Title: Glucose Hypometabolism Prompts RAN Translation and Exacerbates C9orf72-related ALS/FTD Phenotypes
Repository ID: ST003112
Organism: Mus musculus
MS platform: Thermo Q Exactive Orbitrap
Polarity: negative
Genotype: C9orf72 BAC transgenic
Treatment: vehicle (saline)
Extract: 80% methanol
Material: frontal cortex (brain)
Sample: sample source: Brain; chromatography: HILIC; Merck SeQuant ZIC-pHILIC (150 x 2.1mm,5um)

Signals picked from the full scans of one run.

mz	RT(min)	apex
876.184	10.89	1.4e5
565.098	10.89	7.7e4
406.022	10.89	5.4e4
753.084	10.89	5.3e4
77.016	10.89	4.9e4
125.044	10.89	3.3e4
150.056	10.89	3.2e4
213.026	10.89	3.1e4
596.118	10.89	2.7e4
77.015	10.89	2.4e4
401.057	10.91	1.9e5
379.015	10.91	1.4e5
556.093	10.91	1.0e5
715.100	10.91	9.2e4
86.516	10.91	9.1e4
78.959	10.91	7.9e4
520.071	10.91	6.6e4
122.985	10.91	6.2e4
401.101	10.91	5.5e4
712.187	10.91	5.1e4
149.024	10.91	4.2e4
616.060	10.91	3.9e4
142.014	10.91	3.5e4
78.957	10.91	3.3e4
542.114	10.91	3.2e4
391.021	10.91	2.7e4
377.096	10.91	2.7e4
153.019	10.93	5.7e4
444.033	10.93	5.7e4
78.958	10.93	4.5e4
399.041	10.93	4.0e4
701.191	10.93	3.9e4
537.098	10.93	3.9e4
427.979	10.93	3.6e4
281.015	10.93	3.6e4
227.088	10.93	3.0e4
116.983	10.93	2.8e4
165.030	10.93	2.3e4
80.917	10.95	1.8e5
228.064	10.95	6.3e4
